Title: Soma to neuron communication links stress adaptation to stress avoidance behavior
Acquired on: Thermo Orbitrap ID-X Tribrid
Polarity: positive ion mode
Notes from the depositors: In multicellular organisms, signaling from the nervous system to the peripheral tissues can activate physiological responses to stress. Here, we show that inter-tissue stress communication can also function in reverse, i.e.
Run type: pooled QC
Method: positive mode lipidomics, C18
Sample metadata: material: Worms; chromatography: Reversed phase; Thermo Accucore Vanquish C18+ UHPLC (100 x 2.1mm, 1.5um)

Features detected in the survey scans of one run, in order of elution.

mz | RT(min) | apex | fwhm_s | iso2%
600.468 | 2.67 | 2.2e5 | 24 | -
618.376 | 2.70 | 7.7e5 | 23 | -
418.243 | 2.70 | 3.2e5 | 319 | -
432.296 | 2.70 | 2.8e5 | 62 | -
556.442 | 2.70 | 2.6e5 | 20 | -
462.269 | 2.70 | 2.3e5 | 144 | -
450.358 | 2.70 | 2.1e5 | 9 | -
284.331 | 2.70 | 1.9e5 | 9 | -
654.348 | 2.70 | 1.8e5 | 6 | -
403.233 | 2.70 | 1.7e5 | 24 | -
694.407 | 2.70 | 1.6e5 | 33 | -
667.950 | 2.72 | 1.5e6 | 17 | -
506.287 | 2.72 | 6.2e5 | 8 | -
306.240 | 2.72 | 6.1e5 | 11 | -
445.636 | 2.72 | 4.8e5 | 15 | -
564.295 | 2.72 | 3.5e5 | 8 | -
468.389 | 2.72 | 3.4e5 | 26 | -
570.825 | 2.72 | 3.2e5 | 8 | -
1334.894 | 2.72 | 3.1e5 | 15 | 36
546.400 | 2.72 | 3.1e5 | 15 | -
592.327 | 2.72 | 2.4e5 | 6 | -
363.221 | 2.72 | 2.0e5 | 262 | -
636.387 | 2.72 | 1.8e5 | 9 | -
684.387 | 2.72 | 1.7e5 | 27 | -
346.274 | 2.75 | 6.5e5 | 12 | -
389.254 | 2.75 | 3.5e5 | 15 | -
1140.642 | 2.75 | 1.8e5 | 8 | -
515.384 | 2.75 | 1.7e5 | 8 | -
1165.747 | 2.77 | 1.1e6 | 15 | -
662.403 | 2.77 | 4.2e5 | 15 | -
502.374 | 2.77 | 3.2e5 | 17 | -
700.418 | 2.77 | 2.1e5 | 17 | -
325.274 | 2.80 | 4.5e5 | 9 | -
488.274 | 2.80 | 2.1e5 | 9 | -
908.620 | 2.80 | 1.7e5 | 6 | -
504.308 | 2.82 | 1.7e6 | 8 | -
424.363 | 2.82 | 3.6e5 | 24 | -
458.347 | 2.82 | 2.1e5 | 20 | -
380.337 | 2.82 | 2.0e5 | 24 | -
454.814 | 2.82 | 1.7e5 | 8 | -
530.322 | 2.85 | 1.4e6 | 9 | -
644.393 | 2.85 | 5.4e5 | 27 | -
660.387 | 2.85 | 2.4e5 | 29 | -
594.376 | 2.85 | 2.3e5 | 15 | -
610.371 | 2.85 | 2.2e5 | 11 | -
702.536 | 2.85 | 1.6e5 | 24 | -
592.360 | 2.87 | 2.9e5 | 15 | -
568.337 | 2.87 | 2.8e5 | 9 | -
363.311 | 2.87 | 2.2e5 | 27 | -
393.755 | 2.87 | 1.8e5 | 9 | -
608.393 | 2.87 | 1.6e5 | 12 | -
400.342 | 2.90 | 1.2e6 | 8 | -
309.279 | 2.90 | 6.7e5 | 30 | -
786.503 | 2.90 | 6.1e5 | 12 | 33
307.263 | 2.90 | 3.8e5 | 32 | -
506.296 | 2.90 | 2.0e5 | 20 | -
327.337 | 2.90 | 1.7e5 | 8 | -
272.258 | 2.93 | 4.9e5 | 12 | -
570.825 | 2.93 | 3.5e5 | 6 | -
579.275 | 2.93 | 3.2e5 | 17 | -
339.141 | 2.93 | 1.7e5 | 137 | -
441.300 | 2.93 | 1.6e5 | 32 | -
732.423 | 2.93 | 1.6e5 | 15 | -
402.358 | 2.95 | 1.8e6 | 11 | -
322.274 | 2.95 | 9.8e5 | 12 | -
694.429 | 2.95 | 3.7e5 | 11 | -
708.424 | 2.95 | 3.3e5 | 27 | 64
457.400 | 2.95 | 2.6e5 | 8 | -
606.376 | 2.98 | 1.3e6 | 18 | -
636.387 | 2.98 | 7.9e5 | 8 | -
670.408 | 2.98 | 3.0e5 | 26 | -
423.220 | 3.00 | 2.9e5 | 15 | -
615.346 | 3.03 | 7.0e5 | 17 | -
492.325 | 3.03 | 5.0e5 | 6 | -
319.284 | 3.03 | 4.0e5 | 21 | -
746.440 | 3.03 | 3.0e5 | 18 | -
732.445 | 3.03 | 2.5e5 | 11 | -
469.306 | 3.05 | 3.3e5 | 11 | -
534.354 | 3.05 | 2.2e5 | 9 | -
454.265 | 3.05 | 1.6e5 | 147 | -
383.168 | 3.05 | 1.6e5 | 115 | -
424.254 | 3.05 | 1.5e5 | 115 | -
668.452 | 3.08 | 1.0e6 | 15 | -
557.293 | 3.08 | 5.2e5 | 15 | -
494.287 | 3.08 | 3.1e5 | 6 | -
370.368 | 3.10 | 3.2e5 | 6 | -
787.526 | 3.10 | 2.9e5 | 14 | -
580.360 | 3.10 | 2.7e5 | 12 | -
275.258 | 3.10 | 2.2e5 | 20 | -
429.300 | 3.10 | 1.7e5 | 9 | -
527.435 | 3.10 | 1.7e5 | 32 | -
734.440 | 3.10 | 1.6e5 | 12 | -
644.494 | 3.10 | 1.5e5 | 18 | -
1165.747 | 3.13 | 1.5e6 | 9 | 22
389.254 | 3.13 | 3.6e5 | 8 | -
518.322 | 3.13 | 1.7e5 | 9 | -
446.312 | 3.13 | 1.6e5 | 87 | -
676.418 | 3.15 | 9.0e5 | 14 | -
702.953 | 3.15 | 7.0e5 | 14 | -
468.971 | 3.15 | 3.1e5 | 14 | -
525.353 | 3.15 | 2.9e5 | 20 | -
270.279 | 3.15 | 2.4e5 | 9 | -
1404.900 | 3.15 | 2.0e5 | 11 | -
469.640 | 3.15 | 1.6e5 | 9 | -
369.227 | 3.15 | 1.5e5 | 146 | -
755.469 | 3.18 | 2.6e5 | 11 | -
622.409 | 3.18 | 2.0e5 | 18 | -
600.468 | 3.18 | 1.9e5 | 15 | -
298.274 | 3.20 | 1.5e6 | 12 | -
438.379 | 3.20 | 6.9e5 | 27 | -
311.294 | 3.20 | 4.4e5 | 21 | -
346.186 | 3.20 | 1.5e5 | 84 | -
339.289 | 3.23 | 1.7e6 | 6 | -
502.291 | 3.23 | 9.5e5 | 6 | -
660.424 | 3.23 | 3.8e5 | 17 | -
872.505 | 3.23 | 2.6e5 | 53 | -
556.442 | 3.23 | 2.4e5 | 14 | -
748.456 | 3.23 | 1.6e5 | 12 | -
684.423 | 3.25 | 7.4e5 | 15 | -
608.393 | 3.25 | 7.4e5 | 9 | -
1008.701 | 3.25 | 6.8e5 | 8 | -
1001.657 | 3.25 | 3.5e5 | 6 | -
360.362 | 3.25 | 2.4e5 | 8 | -
443.334 | 3.25 | 2.2e5 | 26 | -
1018.582 | 3.25 | 2.1e5 | 6 | -
332.872 | 3.25 | 2.0e5 | 11 | -
316.285 | 3.25 | 1.8e5 | 11 | -
297.170 | 3.25 | 1.8e5 | 173 | -
1050.747 | 3.28 | 1.1e6 | 6 | -
896.463 | 3.28 | 8.0e5 | 8 | -
587.453 | 3.28 | 5.7e5 | 6 | -
529.425 | 3.28 | 5.5e5 | 9 | -
394.353 | 3.28 | 5.2e5 | 23 | -
594.376 | 3.28 | 4.0e5 | 17 | -
377.326 | 3.28 | 3.4e5 | 21 | -
567.355 | 3.28 | 2.3e5 | 8 | -
529.378 | 3.28 | 2.2e5 | 9 | -
580.408 | 3.28 | 2.1e5 | 6 | -
439.381 | 3.28 | 2.0e5 | 61 | -
744.444 | 3.28 | 1.9e5 | 17 | -
313.164 | 3.28 | 1.8e5 | 132 | -
936.543 | 3.28 | 1.7e5 | 35 | -
302.160 | 3.28 | 1.6e5 | 126 | -
1057.791 | 3.30 | 1.4e6 | 8 | -
550.375 | 3.30 | 4.0e5 | 6 | -
758.460 | 3.30 | 2.8e5 | 15 | -
734.460 | 3.30 | 2.4e5 | 15 | -
696.424 | 3.30 | 2.1e5 | 20 | -
648.387 | 3.33 | 4.8e5 | 14 | -
414.358 | 3.36 | 1.5e6 | 9 | -
786.503 | 3.36 | 7.4e5 | 9 | 38
624.387 | 3.36 | 5.6e5 | 12 | -
708.445 | 3.36 | 4.2e5 | 11 | -
632.392 | 3.36 | 4.1e5 | 26 | -
350.326 | 3.36 | 3.5e5 | 18 | -
468.389 | 3.36 | 3.4e5 | 14 | -
393.755 | 3.36 | 2.5e5 | 8 | -
770.460 | 3.36 | 1.8e5 | 24 | -
316.321 | 3.36 | 1.7e5 | 12 | -
286.274 | 3.38 | 2.0e5 | 11 | -
452.373 | 3.38 | 1.7e5 | 9 | -
508.339 | 3.41 | 3.4e5 | 8 | -
424.363 | 3.41 | 3.1e5 | 11 | -
688.418 | 3.41 | 3.0e5 | 15 | -
323.294 | 3.41 | 2.4e5 | 43 | -
642.374 | 3.41 | 2.3e5 | 23 | -
378.358 | 3.41 | 1.8e5 | 12 | -
478.264 | 3.41 | 1.6e5 | 144 | -
702.434 | 3.43 | 6.4e5 | 11 | -
502.290 | 3.43 | 4.2e5 | 6 | -
714.434 | 3.43 | 2.5e5 | 14 | -
908.528 | 3.43 | 2.1e5 | 64 | -
363.311 | 3.43 | 1.5e5 | 6 | -
658.408 | 3.46 | 6.3e5 | 21 | -
678.434 | 3.46 | 5.0e5 | 8 | -
289.274 | 3.46 | 4.0e5 | 17 | -
486.346 | 3.46 | 3.8e5 | 6 | -
393.336 | 3.46 | 3.1e5 | 21 | -
718.466 | 3.46 | 2.1e5 | 8 | -
848.507 | 3.46 | 1.9e5 | 20 | -
357.300 | 3.48 | 1.8e6 | 8 | -
378.212 | 3.48 | 1.2e6 | 318 | -
462.379 | 3.48 | 1.2e6 | 11 | -
434.347 | 3.48 | 7.3e5 | 9 | -
333.300 | 3.48 | 6.7e5 | 20 | -
425.775 | 3.48 | 4.0e5 | 8 | -
265.252 | 3.48 | 3.1e5 | 6 | -
475.374 | 3.48 | 2.9e5 | 8 | -
746.979 | 3.48 | 2.9e5 | 17 | -
367.284 | 3.48 | 2.9e5 | 8 | -
934.529 | 3.48 | 2.6e5 | 24 | -
416.373 | 3.48 | 2.5e5 | 9 | -
797.990 | 3.48 | 2.3e5 | 12 | -
739.972 | 3.48 | 2.3e5 | 12 | -
410.363 | 3.48 | 2.2e5 | 15 | -
616.360 | 3.48 | 1.9e5 | 6 | -
919.537 | 3.48 | 1.7e5 | 35 | -
816.481 | 3.48 | 1.5e5 | 14 | -
617.356 | 3.51 | 1.5e6 | 8 | 32
548.371 | 3.51 | 1.2e6 | 8 | -
506.323 | 3.51 | 9.5e5 | 6 | -
716.449 | 3.51 | 7.0e5 | 9 | -
324.290 | 3.51 | 4.1e5 | 6 | -
710.439 | 3.51 | 3.8e5 | 15 | -
662.907 | 3.51 | 3.1e5 | 11 | -
319.284 | 3.51 | 2.8e5 | 6 | -
563.347 | 3.51 | 1.9e5 | 9 | -
832.054 | 3.51 | 1.7e5 | 20 | -
1323.805 | 3.51 | 1.7e5 | 11 | -
589.327 | 3.53 | 1.3e6 | 9 | -
655.398 | 3.53 | 4.4e5 | 5 | -
439.389 | 3.53 | 4.4e5 | 8 | -
337.274 | 3.53 | 3.4e5 | 27 | -
532.338 | 3.53 | 2.9e5 | 9 | -
926.538 | 3.53 | 2.4e5 | 24 | -
882.513 | 3.53 | 2.0e5 | 21 | -
881.560 | 3.53 | 1.9e5 | 20 | -
500.431 | 3.53 | 1.7e5 | 38 | -
702.536 | 3.53 | 1.6e5 | 44 | -
824.507 | 3.53 | 1.6e5 | 38 | -
672.423 | 3.56 | 1.6e6 | 17 | -
618.378 | 3.56 | 8.1e5 | 9 | -
352.321 | 3.56 | 6.1e5 | 9 | -
796.987 | 3.56 | 5.2e5 | 15 | -
415.321 | 3.56 | 3.7e5 | 6 | -
888.524 | 3.56 | 3.2e5 | 27 | -
900.523 | 3.56 | 3.1e5 | 56 | -
658.510 | 3.56 | 2.9e5 | 18 | -
918.534 | 3.56 | 2.5e5 | 46 | -
553.256 | 3.56 | 2.4e5 | 9 | -
531.661 | 3.56 | 2.1e5 | 18 | -
335.294 | 3.56 | 1.8e5 | 21 | -
574.317 | 3.56 | 1.8e5 | 6 | -
648.424 | 3.58 | 1.5e6 | 11 | -
866.518 | 3.58 | 4.3e5 | 46 | -
786.471 | 3.58 | 3.1e5 | 6 | -
275.258 | 3.58 | 2.9e5 | 9 | -
842.517 | 3.58 | 2.7e5 | 38 | -
872.530 | 3.58 | 2.6e5 | 37 | -
885.532 | 3.58 | 2.6e5 | 32 | -
746.460 | 3.58 | 2.5e5 | 9 | -
666.435 | 3.58 | 2.4e5 | 12 | -
924.522 | 3.58 | 1.9e5 | 117 | -
846.512 | 3.58 | 1.8e5 | 56 | -
397.331 | 3.58 | 1.8e5 | 75 | -
910.543 | 3.58 | 1.7e5 | 44 | -
464.358 | 3.58 | 1.7e5 | 6 | -
354.337 | 3.58 | 1.6e5 | 9 | -
600.468 | 3.58 | 1.5e5 | 30 | -
662.403 | 3.61 | 1.6e6 | 11 | -
646.408 | 3.61 | 1.5e6 | 14 | -
650.403 | 3.61 | 9.0e5 | 8 | -
608.392 | 3.61 | 7.9e5 | 11 | -
664.419 | 3.61 | 7.8e5 | 8 | -
712.415 | 3.61 | 6.3e5 | 11 | -
894.549 | 3.61 | 4.9e5 | 44 | -
614.484 | 3.61 | 4.0e5 | 26 | -
381.336 | 3.61 | 2.7e5 | 40 | -
528.462 | 3.61 | 2.6e5 | 8 | -
798.491 | 3.61 | 2.5e5 | 24 | -
854.518 | 3.61 | 2.3e5 | 35 | -
337.310 | 3.61 | 2.2e5 | 17 | -
314.269 | 3.61 | 1.8e5 | 9 | -
844.497 | 3.61 | 1.8e5 | 30 | -
379.321 | 3.61 | 1.7e5 | 126 | -
447.310 | 3.63 | 1.0e6 | 8 | -
874.522 | 3.63 | 7.9e5 | 23 | -
902.539 | 3.63 | 7.8e5 | 32 | -
570.458 | 3.63 | 6.6e5 | 17 | -
892.532 | 3.63 | 6.4e5 | 41 | -
604.361 | 3.63 | 5.4e5 | 12 | -
748.476 | 3.63 | 3.5e5 | 11 | -
724.455 | 3.63 | 3.0e5 | 11 | -
490.290 | 3.63 | 2.8e5 | 8 | -
407.352 | 3.63 | 2.4e5 | 14 | -
456.405 | 3.63 | 2.2e5 | 43 | -
450.298 | 3.63 | 2.0e5 | 8 | -
465.312 | 3.63 | 1.8e5 | 9 | -
398.363 | 3.63 | 1.7e5 | 49 | -
901.526 | 3.63 | 1.5e5 | 47 | -
540.029 | 3.66 | 1.4e6 | 14 | -
619.746 | 3.66 | 4.9e5 | 8 | -
884.528 | 3.66 | 4.6e5 | 44 | -
312.362 | 3.66 | 3.4e5 | 8 | -
929.115 | 3.66 | 2.7e5 | 12 | -
426.394 | 3.66 | 2.5e5 | 35 | -
675.443 | 3.66 | 2.0e5 | 27 | -
809.539 | 3.69 | 1.7e6 | 15 | -
690.434 | 3.69 | 1.2e6 | 8 | -
844.540 | 3.69 | 8.6e5 | 8 | -
563.364 | 3.69 | 7.8e5 | 6 | -
526.431 | 3.69 | 7.3e5 | 15 | -
869.536 | 3.69 | 5.2e5 | 37 | -
887.547 | 3.69 | 4.1e5 | 30 | -
932.549 | 3.69 | 2.7e5 | 20 | -
788.471 | 3.69 | 1.6e5 | 23 | -
873.509 | 3.69 | 1.6e5 | 15 | -
483.647 | 3.71 | 1.2e6 | 14 | -
850.522 | 3.71 | 5.9e5 | 21 | -
867.521 | 3.71 | 2.3e5 | 44 | -
706.429 | 3.71 | 2.1e5 | 24 | -
744.481 | 3.71 | 2.0e5 | 30 | -
566.345 | 3.71 | 1.9e5 | 9 | -
784.476 | 3.71 | 1.8e5 | 30 | -
856.511 | 3.71 | 1.7e5 | 27 | -
843.520 | 3.71 | 1.6e5 | 29 | -
708.421 | 3.71 | 1.5e5 | 6 | -
481.313 | 3.74 | 1.8e6 | 8 | -
459.332 | 3.74 | 1.7e6 | 8 | -
659.287 | 3.74 | 1.5e6 | 8 | -
381.300 | 3.74 | 1.5e6 | 6 | -
1290.630 | 3.74 | 1.5e6 | 6 | -
695.358 | 3.74 | 1.3e6 | 9 | -
251.237 | 3.74 | 1.0e6 | 11 | -
890.516 | 3.74 | 9.5e5 | 27 | -
351.289 | 3.74 | 7.5e5 | 15 | -
482.405 | 3.74 | 7.1e5 | 20 | 19
517.385 | 3.74 | 6.6e5 | 8 | -
312.290 | 3.74 | 4.9e5 | 6 | -
315.232 | 3.74 | 4.7e5 | 6 | -
399.310 | 3.74 | 4.4e5 | 8 | -
710.395 | 3.74 | 4.3e5 | 8 | -
904.554 | 3.74 | 3.9e5 | 44 | -
546.436 | 3.74 | 3.6e5 | 6 | -
812.507 | 3.74 | 3.6e5 | 29 | -
502.374 | 3.74 | 3.3e5 | 9 | -
772.476 | 3.74 | 3.0e5 | 11 | -
696.379 | 3.74 | 2.9e5 | 6 | -
828.502 | 3.74 | 2.8e5 | 26 | -
754.421 | 3.74 | 2.4e5 | 6 | -
898.544 | 3.74 | 2.0e5 | 40 | -
833.537 | 3.74 | 2.0e5 | 52 | -
363.238 | 3.74 | 2.0e5 | 14 | -
484.436 | 3.74 | 1.7e5 | 52 | -
487.361 | 3.74 | 1.7e5 | 9 | -
512.430 | 3.74 | 1.7e5 | 32 | -
868.533 | 3.76 | 9.4e5 | 44 | -
622.409 | 3.76 | 7.3e5 | 6 | -
396.347 | 3.76 | 3.6e5 | 14 | -
368.316 | 3.76 | 2.4e5 | 18 | -
353.305 | 3.76 | 2.3e5 | 27 | -
860.528 | 3.76 | 2.3e5 | 29 | -
948.544 | 3.76 | 2.1e5 | 24 | -
756.481 | 3.76 | 2.0e5 | 17 | -
914.539 | 3.76 | 1.8e5 | 21 | -
588.043 | 3.76 | 1.8e5 | 9 | -
283.227 | 3.76 | 1.8e5 | 18 | -
810.491 | 3.76 | 1.6e5 | 65 | -
774.468 | 3.76 | 1.6e5 | 15 | -
862.543 | 3.76 | 1.6e5 | 21 | -
1448.925 | 3.79 | 1.2e6 | 15 | 45
492.368 | 3.79 | 9.1e5 | 8 | -
315.253 | 3.79 | 8.2e5 | 8 | -
283.263 | 3.79 | 8.1e5 | 8 | -
320.258 | 3.79 | 7.0e5 | 8 | -
886.544 | 3.79 | 5.7e5 | 41 | -
466.329 | 3.79 | 4.8e5 | 6 | -
736.476 | 3.79 | 4.1e5 | 9 | -
722.460 | 3.79 | 3.9e5 | 8 | -
464.337 | 3.79 | 3.2e5 | 8 | -
362.987 | 3.79 | 3.1e5 | 12 | -
895.552 | 3.79 | 2.9e5 | 43 | -
800.486 | 3.79 | 2.5e5 | 6 | -
438.394 | 3.79 | 2.5e5 | 14 | -
265.253 | 3.79 | 2.4e5 | 8 | -
800.507 | 3.79 | 2.0e5 | 37 | -
630.376 | 3.79 | 1.7e5 | 15 | -
293.284 | 3.79 | 1.5e5 | 9 | -
933.552 | 3.79 | 1.5e5 | 15 | -
558.353 | 3.81 | 1.3e6 | 6 | -
321.242 | 3.81 | 1.2e6 | 8 | -
698.439 | 3.81 | 6.3e5 | 17 | -
469.292 | 3.81 | 6.1e5 | 8 | -
638.403 | 3.81 | 6.0e5 | 8 | -
338.342 | 3.81 | 5.9e5 | 9 | -
592.360 | 3.81 | 2.8e5 | 18 | -
881.559 | 3.81 | 2.2e5 | 11 | -
816.501 | 3.81 | 2.0e5 | 27 | -
593.049 | 3.81 | 1.9e5 | 14 | -
728.450 | 3.81 | 1.9e5 | 21 | -
786.492 | 3.81 | 1.6e5 | 65 | -
890.540 | 3.81 | 1.6e5 | 37 | -
682.435 | 3.81 | 1.6e5 | 8 | -
1279.779 | 3.84 | 1.8e6 | 8 | 36
688.455 | 3.84 | 6.1e5 | 11 | -
427.264 | 3.84 | 5.5e5 | 5 | -
818.496 | 3.84 | 4.6e5 | 11 | -
939.078 | 3.84 | 4.6e5 | 12 | -
644.392 | 3.84 | 4.4e5 | 9 | -
356.352 | 3.84 | 2.7e5 | 12 | -
900.559 | 3.84 | 2.5e5 | 35 | -
750.470 | 3.84 | 2.2e5 | 14 | -
732.481 | 3.84 | 2.0e5 | 6 | -
874.545 | 3.84 | 1.9e5 | 32 | -
716.551 | 3.84 | 1.9e5 | 11 | -
253.144 | 3.84 | 1.7e5 | 316 | -
428.373 | 3.86 | 1.5e6 | 6 | -
712.455 | 3.86 | 6.5e5 | 20 | -
407.255 | 3.86 | 5.9e5 | 6 | -
856.533 | 3.86 | 5.4e5 | 55 | -
